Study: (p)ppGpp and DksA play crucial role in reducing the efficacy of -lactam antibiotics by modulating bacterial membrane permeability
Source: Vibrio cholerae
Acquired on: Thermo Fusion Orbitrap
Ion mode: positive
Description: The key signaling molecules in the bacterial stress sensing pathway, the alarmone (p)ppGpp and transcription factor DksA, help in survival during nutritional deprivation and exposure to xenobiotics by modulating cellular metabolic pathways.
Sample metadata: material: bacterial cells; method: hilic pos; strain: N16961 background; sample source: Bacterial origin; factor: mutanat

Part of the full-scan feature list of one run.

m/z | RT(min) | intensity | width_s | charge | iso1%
743.9823 | 2.05 | 9.0e3 | 20 | - | -
525.5592 | 2.05 | 9.0e3 | 14 | - | -
727.5257 | 2.05 | 8.3e3 | 25 | - | -
484.0186 | 2.05 | 8.1e3 | 21 | - | -
613.0519 | 2.05 | 7.8e3 | 14 | - | -
411.9829 | 2.05 | 7.2e3 | 27 | - | -
927.0774 | 2.05 | 6.0e3 | 14 | - | -
288.0412 | 2.05 | 5.6e3 | 12 | - | -
115.0754 | 2.05 | 4.5e3 | 11 | - | -
181.0376 | 2.08 | 5.7e4 | 16 | - | -
389.0565 | 2.08 | 5.5e4 | 20 | - | -
603.0664 | 2.08 | 5.0e4 | 20 | 1 | 55
503.0511 | 2.08 | 4.9e4 | 20 | - | -
656.0698 | 2.08 | 4.8e4 | 18 | - | -
232.0438 | 2.08 | 4.8e4 | 20 | - | -
442.0597 | 2.08 | 4.7e4 | 18 | - | -
563.5236 | 2.08 | 4.5e4 | 27 | - | -
365.5505 | 2.08 | 4.4e4 | 16 | - | -
562.5250 | 2.08 | 4.4e4 | 25 | - | -
870.0798 | 2.08 | 4.2e4 | 18 | - | -
495.0630 | 2.08 | 4.2e4 | 18 | - | -
339.0486 | 2.08 | 3.7e4 | 16 | - | -
472.5555 | 2.08 | 3.7e4 | 16 | - | -
471.5570 | 2.08 | 3.6e4 | 14 | - | -
230.0467 | 2.08 | 3.5e4 | 20 | - | -
664.0577 | 2.08 | 3.5e4 | 20 | - | -
88.0637 | 2.08 | 3.4e4 | 18 | - | -
450.0479 | 2.08 | 3.4e4 | 18 | - | -
364.5520 | 2.08 | 3.3e4 | 20 | - | -
366.5490 | 2.08 | 3.3e4 | 14 | - | -
549.0647 | 2.08 | 3.3e4 | 14 | - | -
557.0530 | 2.08 | 3.2e4 | 18 | 1 | 57
420.5508 | 2.08 | 3.2e4 | 14 | - | -
981.0788 | 2.08 | 3.0e4 | 16 | 1 | 64
419.5523 | 2.08 | 2.8e4 | 20 | - | -
473.5541 | 2.08 | 2.8e4 | 16 | - | -
819.0738 | 2.08 | 2.8e4 | 14 | - | -
417.5553 | 2.08 | 2.7e4 | 16 | - | -
392.0521 | 2.08 | 2.7e4 | 16 | - | -
821.0702 | 2.08 | 2.5e4 | 18 | - | -
718.0220 | 2.08 | 2.4e4 | 28 | - | -
721.5342 | 2.08 | 2.2e4 | 27 | - | -
885.5367 | 2.08 | 2.2e4 | 27 | 1 | 70
337.0515 | 2.08 | 2.2e4 | 18 | - | -
470.5584 | 2.08 | 2.1e4 | 16 | - | -
234.0409 | 2.08 | 2.1e4 | 20 | - | -
725.5287 | 2.08 | 2.1e4 | 27 | - | -
980.0804 | 2.08 | 2.1e4 | 16 | - | -
312.5472 | 2.08 | 2.0e4 | 14 | - | -
552.5588 | 2.08 | 2.0e4 | 16 | - | -
367.5475 | 2.08 | 1.8e4 | 18 | - | -
553.5574 | 2.08 | 1.8e4 | 18 | - | -
341.0454 | 2.08 | 1.8e4 | 16 | - | -
196.0671 | 2.08 | 1.7e4 | 14 | - | -
872.5759 | 2.08 | 1.7e4 | 9 | 1 | 80
823.0677 | 2.08 | 1.7e4 | 18 | - | -
714.5638 | 2.08 | 1.6e4 | 14 | 1 | 69
421.5493 | 2.08 | 1.6e4 | 18 | - | -
869.0808 | 2.08 | 1.5e4 | 12 | - | -
390.0548 | 2.08 | 1.5e4 | 9 | - | -
194.0701 | 2.08 | 1.5e4 | 20 | - | -
90.0608 | 2.08 | 1.5e4 | 18 | - | -
881.5432 | 2.08 | 1.4e4 | 25 | - | -
310.5501 | 2.08 | 1.3e4 | 16 | - | -
291.0382 | 2.08 | 1.2e4 | 18 | - | -
720.5356 | 2.08 | 1.1e4 | 25 | - | -
368.5461 | 2.08 | 8.5e3 | 12 | - | -
825.0640 | 2.08 | 8.0e3 | 16 | - | -
452.0451 | 2.08 | 8.0e3 | 16 | - | -
977.0851 | 2.08 | 7.8e3 | 16 | - | -
376.0152 | 2.08 | 7.1e3 | 18 | - | -
992.5414 | 2.08 | 7.1e3 | 21 | - | -
362.5551 | 2.08 | 7.0e3 | 14 | - | -
929.0750 | 2.08 | 6.5e3 | 12 | - | -
183.0346 | 2.08 | 5.7e3 | 11 | - | -
428.0199 | 2.08 | 5.1e3 | 11 | - | -
925.0791 | 2.08 | 4.2e3 | 14 | - | -
418.5538 | 2.11 | 3.5e4 | 18 | - | -
344.0415 | 2.11 | 3.3e4 | 21 | - | -
397.0448 | 2.11 | 2.2e4 | 18 | - | -
356.9825 | 2.11 | 1.9e4 | 28 | - | -
666.0545 | 2.11 | 1.6e4 | 18 | - | -
362.9740 | 2.11 | 1.6e4 | 30 | - | -
713.5664 | 2.11 | 1.6e4 | 16 | - | -
714.0294 | 2.11 | 1.3e4 | 28 | - | -
469.5600 | 2.11 | 1.0e4 | 16 | - | -
91.9665 | 2.11 | 9.4e3 | 30 | - | -
618.5240 | 2.11 | 7.8e3 | 18 | - | -
429.0186 | 2.11 | 7.5e3 | 25 | - | -
350.5122 | 2.11 | 7.1e3 | 20 | - | -
348.5152 | 2.11 | 6.9e3 | 23 | - | -
414.2641 | 2.11 | 6.6e3 | 12 | - | -
309.9707 | 2.11 | 6.5e3 | 20 | - | -
517.9897 | 2.11 | 6.3e3 | 20 | - | -
466.9833 | 2.11 | 5.9e3 | 23 | - | -
402.5171 | 2.11 | 5.9e3 | 14 | - | -
192.1746 | 2.11 | 5.9e3 | 12 | - | -
156.9840 | 2.14 | 1.4e4 | 34 | - | -
246.0972 | 2.17 | 5.0e4 | 11 | 1 | 10
450.2406 | 2.17 | 4.3e4 | 11 | 1 | 23
